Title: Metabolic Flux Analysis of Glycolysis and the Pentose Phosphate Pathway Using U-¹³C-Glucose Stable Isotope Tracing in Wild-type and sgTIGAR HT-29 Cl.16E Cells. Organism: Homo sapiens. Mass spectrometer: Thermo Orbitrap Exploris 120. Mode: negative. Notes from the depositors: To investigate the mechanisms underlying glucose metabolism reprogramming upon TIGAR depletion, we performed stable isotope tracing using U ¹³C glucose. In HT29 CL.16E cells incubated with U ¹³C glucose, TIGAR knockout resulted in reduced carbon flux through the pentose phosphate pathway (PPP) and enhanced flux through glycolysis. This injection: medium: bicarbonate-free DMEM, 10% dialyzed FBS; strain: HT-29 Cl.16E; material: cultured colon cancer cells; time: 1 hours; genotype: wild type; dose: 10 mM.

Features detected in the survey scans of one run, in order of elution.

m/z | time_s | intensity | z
314.1189 | 321 | 4.8e5 | -
1022.1536 | 321 | 4.5e5 | -
100.0404 | 321 | 3.8e5 | -
421.1576 | 321 | 3.4e5 | -
1044.1359 | 321 | 2.7e5 | -
261.0728 | 321 | 1.8e5 | -
528.0800 | 321 | 1.0e6 | 1
218.0668 | 321 | 5.9e5 | -
115.0221 | 321 | 5.5e5 | -
101.0244 | 321 | 3.5e5 | -
306.0765 | 321 | 2.6e5 | -
544.0543 | 321 | 2.5e5 | -
114.0187 | 321 | 2.4e5 | -
506.0854 | 321 | 2.4e5 | -
171.0411 | 321 | 2.2e5 | -
194.9969 | 321 | 1.9e5 | -
404.0570 | 321 | 1.8e5 | -
858.1351 | 321 | 1.8e5 | -
193.0264 | 322 | 1.7e6 | -
104.0628 | 322 | 1.6e6 | -
339.0696 | 322 | 1.4e6 | 1
195.0331 | 322 | 1.2e6 | -
147.0430 | 322 | 7.8e5 | -
530.0866 | 322 | 7.5e5 | 1
231.0986 | 322 | 6.6e5 | -
550.0619 | 322 | 6.3e5 | -
105.0660 | 322 | 5.6e5 | -
375.0187 | 322 | 5.3e5 | -
85.0295 | 322 | 5.2e5 | -
113.0155 | 322 | 4.9e5 | -
353.0368 | 322 | 4.4e5 | -
184.9709 | 322 | 3.6e5 | -
719.0972 | 322 | 2.9e5 | -
139.9810 | 322 | 2.8e5 | -
228.0364 | 322 | 2.7e5 | -
203.0197 | 322 | 2.7e5 | -
721.1035 | 322 | 2.3e5 | -
175.0612 | 322 | 2.0e5 | -
203.0866 | 322 | 1.8e6 | -
245.9711 | 322 | 1.1e6 | -
361.0515 | 322 | 1.1e6 | -
442.0732 | 322 | 8.7e5 | -
201.0710 | 322 | 8.6e5 | 1
151.0627 | 322 | 6.9e5 | -
129.0194 | 322 | 6.3e5 | 1
552.0685 | 322 | 4.3e5 | -
331.0550 | 322 | 4.0e5 | -
156.9965 | 322 | 3.9e5 | -
227.9606 | 322 | 3.3e5 | -
247.9779 | 322 | 2.9e5 | -
204.0510 | 322 | 2.8e5 | -
294.9934 | 322 | 2.7e5 | -
277.9974 | 322 | 2.5e5 | -
377.0255 | 322 | 2.4e5 | -
566.0356 | 322 | 2.3e5 | -
188.0021 | 322 | 2.2e5 | -
355.0431 | 322 | 2.1e5 | -
528.0678 | 322 | 2.0e5 | -
88.9880 | 322 | 1.9e5 | -
464.0552 | 322 | 6.2e5 | -
403.5555 | 322 | 4.9e5 | -
404.5590 | 322 | 4.2e5 | -
536.0462 | 322 | 3.8e5 | -
633.0897 | 322 | 2.5e5 | -
120.0316 | 322 | 2.4e5 | -
606.9939 | 322 | 2.0e5 | -
117.0103 | 322 | 9.3e5 | -
514.0639 | 322 | 7.5e5 | -
516.0711 | 322 | 3.5e5 | -
152.0024 | 322 | 2.4e5 | -
808.1181 | 322 | 2.3e5 | -
655.0699 | 322 | 2.2e5 | -
691.0061 | 322 | 1.9e5 | -
345.0292 | 323 | 1.5e6 | 1
239.0772 | 323 | 1.2e6 | -
204.0514 | 323 | 5.4e5 | -
112.0517 | 323 | 5.4e5 | -
347.0359 | 323 | 4.9e5 | -
72.0172 | 323 | 3.8e5 | -
522.0304 | 323 | 2.9e5 | -
305.0787 | 323 | 2.8e5 | -
330.0767 | 323 | 2.7e5 | -
361.0032 | 323 | 2.6e5 | -
218.0670 | 323 | 1.1e6 | 1
428.0575 | 323 | 9.5e5 | -
89.0244 | 323 | 6.7e5 | -
500.0486 | 323 | 6.4e5 | 1
372.9633 | 323 | 5.4e5 | -
118.0138 | 323 | 5.2e5 | -
379.1357 | 323 | 3.5e5 | -
677.0499 | 323 | 2.8e5 | -
200.0564 | 323 | 2.7e5 | -
502.0553 | 323 | 2.5e5 | -
89.0374 | 323 | 1.9e5 | -
196.0365 | 323 | 1.6e6 | -
197.0398 | 323 | 1.1e6 | -
91.0505 | 323 | 9.8e5 | -
72.0091 | 323 | 5.3e5 | -
194.0298 | 323 | 4.4e5 | -
450.0395 | 323 | 4.0e5 | -
73.0206 | 323 | 3.3e5 | -
117.0298 | 323 | 2.5e5 | -
627.0412 | 323 | 2.5e5 | -
158.9391 | 323 | 2.4e5 | -
154.9986 | 324 | 5.9e5 | -
133.0273 | 324 | 5.6e5 | -
605.0586 | 324 | 4.0e5 | -
116.0265 | 324 | 3.9e5 | -
312.0417 | 324 | 3.1e5 | -
486.0208 | 324 | 3.0e5 | -
189.0041 | 324 | 2.9e5 | -
325.0056 | 324 | 2.6e5 | -
321.9854 | 324 | 2.5e5 | -
679.0086 | 324 | 2.5e5 | -
248.9689 | 324 | 2.3e5 | -
72.9931 | 324 | 1.9e5 | -
657.0268 | 324 | 1.9e5 | -
583.0768 | 324 | 1.8e5 | -
92.0345 | 324 | 1.7e5 | -
290.0598 | 324 | 1.3e6 | 1
486.0329 | 324 | 1.1e6 | 1
125.9653 | 324 | 9.2e5 | -
663.0348 | 324 | 5.7e5 | 1
488.0396 | 324 | 3.9e5 | -
303.0236 | 324 | 3.4e5 | -
99.9258 | 324 | 3.3e5 | -
70.0298 | 324 | 2.5e5 | -
782.0606 | 324 | 2.3e5 | -
510.0216 | 324 | 2.3e5 | 1
489.0431 | 324 | 2.1e5 | -
126.9687 | 324 | 1.7e5 | -
143.9758 | 324 | 8.6e5 | 1
115.9207 | 324 | 8.1e5 | -
641.0529 | 324 | 7.1e5 | 1
346.9874 | 324 | 6.4e5 | -
116.0255 | 324 | 4.9e5 | -
231.9555 | 324 | 3.8e5 | -
309.0193 | 324 | 3.7e5 | -
214.0208 | 324 | 3.5e5 | -
464.0386 | 324 | 3.2e5 | -
265.0331 | 324 | 2.9e5 | -
502.0071 | 324 | 2.6e5 | -
334.0238 | 324 | 2.6e5 | -
84.9387 | 324 | 2.4e5 | -
464.0508 | 324 | 1.9e5 | -
273.9710 | 324 | 1.8e5 | -
284.0541 | 324 | 2.4e5 | -
154.0122 | 325 | 7.0e5 | -
508.0148 | 325 | 5.7e5 | 1
685.0163 | 325 | 2.0e5 | -
818.0554 | 325 | 1.9e5 | -
840.0358 | 325 | 1.8e5 | -
307.1147 | 325 | 1.0e6 | 1
168.9894 | 325 | 3.4e5 | -
271.4728 | 325 | 2.5e5 | -
415.9910 | 325 | 1.9e5 | -
135.0403 | 325 | 1.7e6 | -
134.8947 | 325 | 7.9e5 | -
272.0541 | 325 | 1.8e5 | -
217.0078 | 326 | 1.6e6 | 1
201.0255 | 326 | 1.4e6 | -
236.0152 | 326 | 8.8e5 | 1
146.9660 | 326 | 8.4e5 | -
323.0287 | 326 | 8.1e5 | 1
116.9286 | 326 | 6.1e5 | -
280.1038 | 326 | 3.1e5 | 1
644.2446 | 326 | 3.1e5 | 1
231.0235 | 326 | 2.3e5 | -
632.2043 | 326 | 5.0e5 | -
357.1038 | 326 | 3.3e5 | -
78.9590 | 327 | 2.6e5 | -
318.0184 | 327 | 3.1e5 | -
130.0874 | 327 | 2.8e5 | -
154.0622 | 327 | 4.7e5 | -
310.0770 | 327 | 4.5e5 | 1
400.0214 | 327 | 1.9e5 | -
194.9059 | 328 | 1.3e6 | -
243.0623 | 328 | 2.0e5 | 1
193.0354 | 329 | 4.1e5 | 1
278.0130 | 329 | 1.9e5 | -
334.1257 | 330 | 6.9e5 | 1
305.0231 | 330 | 4.5e5 | -
410.9874 | 330 | 2.0e5 | -
116.9725 | 331 | 3.0e5 | -
195.9058 | 331 | 2.1e5 | -
188.0564 | 331 | 2.0e5 | -
223.0200 | 331 | 3.1e5 | -
117.0194 | 332 | 1.8e6 | -
116.9286 | 332 | 8.1e5 | -
387.0262 | 332 | 3.4e5 | 1
114.0561 | 332 | 2.5e5 | 1
119.0261 | 332 | 1.8e5 | -
73.0295 | 332 | 1.5e6 | -
143.9915 | 332 | 5.9e5 | -
469.0292 | 332 | 2.0e5 | 1
116.9725 | 332 | 3.0e5 | -
119.9470 | 332 | 1.9e5 | -
174.0408 | 333 | 1.3e6 | 1
75.0362 | 334 | 6.4e5 | -
99.0088 | 334 | 1.7e6 | 1
221.0043 | 334 | 4.8e5 | -
201.9969 | 334 | 2.5e5 | -
303.0074 | 334 | 2.2e5 | -
139.0013 | 334 | 2.1e5 | -
74.0329 | 334 | 9.8e5 | -
78.9590 | 334 | 3.8e5 | -
239.1150 | 334 | 2.2e5 | 1
74.0247 | 334 | 2.0e5 | -
75.0362 | 334 | 6.9e5 | -
171.0064 | 334 | 4.0e5 | -
282.0384 | 334 | 2.8e5 | -
280.0204 | 334 | 1.8e5 | -
352.0565 | 335 | 5.5e5 | 1
211.0012 | 335 | 2.9e5 | -
216.9446 | 335 | 2.2e5 | -
347.0398 | 335 | 1.8e5 | 1
258.0385 | 335 | 8.4e5 | 1
132.0303 | 335 | 5.3e5 | -
343.0911 | 335 | 4.5e5 | -
161.0455 | 335 | 2.3e5 | -
195.0330 | 335 | 4.9e5 | -
814.0447 | 335 | 3.4e5 | -
713.0342 | 335 | 2.2e5 | -
243.0276 | 335 | 1.9e5 | -
650.0378 | 335 | 1.4e6 | 1
229.0119 | 335 | 1.1e6 | 1
111.0200 | 335 | 6.5e5 | -
563.0687 | 335 | 5.0e5 | 1
628.5581 | 335 | 4.6e5 | 1
748.0152 | 335 | 4.1e5 | 1
88.0404 | 335 | 3.4e5 | -
202.0263 | 335 | 3.2e5 | -
113.0155 | 335 | 2.6e5 | -
196.8949 | 335 | 2.5e5 | -
173.0091 | 335 | 2.4e5 | -
942.5867 | 335 | 2.3e5 | 2
151.5192 | 335 | 1.9e5 | -
880.0568 | 335 | 1.8e5 | -
634.0763 | 336 | 1.4e6 | 1
617.1111 | 336 | 1.4e6 | 1
619.1175 | 336 | 8.0e5 | -
631.0661 | 336 | 6.8e5 | 1
639.0473 | 336 | 6.7e5 | 2
494.0470 | 336 | 6.4e5 | 1
201.0710 | 336 | 5.1e5 | 1
953.5784 | 336 | 4.9e5 | 1
211.0013 | 336 | 4.8e5 | -
684.0515 | 336 | 4.6e5 | -
305.5436 | 336 | 4.2e5 | -
115.0222 | 336 | 3.6e5 | -
705.9999 | 336 | 3.4e5 | -
328.9372 | 336 | 3.4e5 | -
956.5887 | 336 | 3.1e5 | 1
130.0874 | 336 | 3.1e5 | -
306.5469 | 336 | 2.9e5 | -
224.0235 | 336 | 2.8e5 | -
112.0121 | 336 | 2.7e5 | -
954.0800 | 336 | 2.6e5 | 2
136.8917 | 336 | 2.5e5 | -
158.9391 | 336 | 2.3e5 | -
74.0248 | 336 | 2.2e5 | -
691.0395 | 336 | 1.9e5 | -
201.0255 | 336 | 1.9e6 | 1
202.0788 | 336 | 1.6e6 | 1
111.0088 | 336 | 1.4e6 | -
636.0829 | 336 | 9.9e5 | 1
732.0409 | 336 | 9.6e5 | 1
710.0608 | 336 | 8.6e5 | 1
203.0866 | 336 | 8.4e5 | -
196.0365 | 336 | 8.0e5 | -
197.0399 | 336 | 7.3e5 | -
271.9261 | 336 | 5.9e5 | -
644.0302 | 336 | 5.7e5 | 1
116.0256 | 336 | 3.3e5 | -
558.0646 | 336 | 3.0e5 | -
633.0727 | 336 | 3.0e5 | -
656.0586 | 336 | 2.8e5 | 1
643.0606 | 336 | 2.5e5 | -
323.0284 | 336 | 2.5e5 | -
631.5680 | 336 | 2.2e5 | -
281.2486 | 336 | 1.8e5 | -
172.0008 | 336 | 1.8e5 | -
654.0509 | 336 | 1.8e5 | 1
195.0331 | 336 | 4.8e5 | -
360.9707 | 336 | 3.7e5 | -
194.0298 | 336 | 2.8e5 | -
642.0572 | 336 | 2.5e5 | -
650.5397 | 336 | 2.0e5 | -
231.0622 | 337 | 1.6e6 | 1
160.0251 | 337 | 1.4e6 | 1
167.0462 | 337 | 4.0e5 | -
116.0353 | 337 | 2.9e5 | -
726.0339 | 337 | 2.8e5 | -
186.0407 | 337 | 2.3e5 | -
133.0143 | 337 | 7.1e5 | -
194.9059 | 337 | 9.0e5 | -
146.9660 | 337 | 4.6e5 | -
115.0037 | 337 | 3.7e5 | -
217.0466 | 338 | 2.4e5 | -
444.0280 | 338 | 2.0e5 | -
196.0364 | 338 | 1.1e6 | -
197.0398 | 338 | 9.1e5 | -
396.0382 | 338 | 5.5e5 | 1
759.1794 | 338 | 3.8e5 | 1
168.9812 | 338 | 2.9e5 | -
395.0347 | 338 | 1.9e5 | -
654.0946 | 338 | 1.5e6 | 1
300.0490 | 338 | 1.0e6 | -
195.0331 | 338 | 9.1e5 | -
676.0766 | 338 | 7.4e5 | 1
116.0256 | 338 | 4.8e5 | -
115.0222 | 338 | 4.7e5 | -
681.0935 | 338 | 4.7e5 | 1
379.0860 | 338 | 3.9e5 | 2
194.0298 | 338 | 3.8e5 | -
995.1447 | 338 | 3.3e5 | 1
113.0155 | 338 | 3.2e5 | -
114.0188 | 338 | 3.2e5 | -
415.9920 | 338 | 3.1e5 | -
314.0418 | 338 | 3.0e5 | -
342.0721 | 338 | 2.9e5 | -
416.9829 | 338 | 2.8e5 | -
973.1622 | 338 | 2.6e5 | 1
491.0690 | 338 | 2.6e5 | -
657.1045 | 338 | 2.4e5 | 1
671.0595 | 338 | 2.3e5 | -
220.0841 | 338 | 2.1e5 | -
968.1458 | 338 | 2.0e5 | 1
410.9750 | 338 | 1.9e5 | -
658.0570 | 338 | 1.8e5 | -
636.1258 | 338 | 1.6e6 | -
630.1057 | 338 | 1.3e6 | -
631.1092 | 338 | 1.2e6 | -
659.1114 | 338 | 1.1e6 | 1
70.2351 | 338 | 8.1e5 | -
70.7925 | 338 | 5.2e5 | -
140.9868 | 338 | 3.8e5 | -
319.0586 | 338 | 3.6e5 | -
88.0404 | 338 | 3.3e5 | -
415.9795 | 338 | 3.0e5 | -
87.0087 | 338 | 2.8e5 | -
548.0802 | 338 | 2.8e5 | -
990.1281 | 338 | 2.6e5 | 1
337.0554 | 338 | 2.4e5 | -
70.3466 | 338 | 2.1e5 | -
339.0394 | 338 | 2.1e5 | -
697.0962 | 338 | 1.9e5 | -
951.1810 | 338 | 1.8e5 | 1
692.0797 | 338 | 1.8e5 | -
649.0777 | 339 | 5.9e5 | 1
173.0091 | 339 | 4.1e5 | -
112.0122 | 339 | 4.0e5 | -
114.0561 | 339 | 3.8e5 | -
168.9813 | 339 | 3.1e5 | -
138.9801 | 339 | 3.0e5 | -
210.0078 | 339 | 1.8e5 | -
1017.1277 | 339 | 1.8e5 | -
89.0244 | 339 | 6.5e5 | -
422.0460 | 339 | 5.7e5 | -
217.0030 | 339 | 5.3e5 | -
417.0293 | 339 | 4.8e5 | 1
391.0216 | 339 | 4.0e5 | -
131.0350 | 339 | 3.5e5 | -
698.0583 | 339 | 3.3e5 | 1
336.0295 | 339 | 2.8e5 | -
338.0364 | 339 | 2.1e5 | -
703.0755 | 339 | 2.1e5 | 1
356.0167 | 339 | 1.8e5 | -
174.0408 | 339 | 1.7e6 | 1
128.0354 | 339 | 7.8e5 | 1
156.0303 | 339 | 3.9e5 | -
439.0111 | 339 | 2.2e5 | -
130.0510 | 339 | 2.1e5 | -
403.0386 | 339 | 1.9e5 | -
504.0490 | 339 | 1.7e5 | -
168.0431 | 340 | 7.0e5 | -
101.0244 | 340 | 4.6e5 | -
526.0310 | 340 | 1.9e5 | -
133.0143 | 340 | 1.1e6 | -
85.0295 | 340 | 7.1e5 | 1
103.0401 | 340 | 4.0e5 | -
232.0075 | 340 | 3.2e5 | -
251.0036 | 340 | 2.0e5 | -
194.9059 | 340 | 8.4e5 | -
160.0251 | 340 | 8.5e5 | -
195.0331 | 340 | 5.6e5 | -
282.9577 | 340 | 2.8e5 | -
116.0353 | 340 | 2.4e5 | -
557.9788 | 340 | 1.8e5 | -
417.9863 | 341 | 7.1e5 | -
193.0264 | 341 | 7.0e5 | -
416.0379 | 341 | 6.1e5 | -
411.0212 | 341 | 4.8e5 | -
438.0198 | 341 | 4.0e5 | -
124.0074 | 341 | 3.1e5 | -
433.0030 | 341 | 2.7e5 | -
116.0255 | 341 | 2.2e5 | -
87.0088 | 341 | 2.1e5 | -
173.0091 | 341 | 2.1e5 | -
168.9812 | 341 | 4.7e5 | -
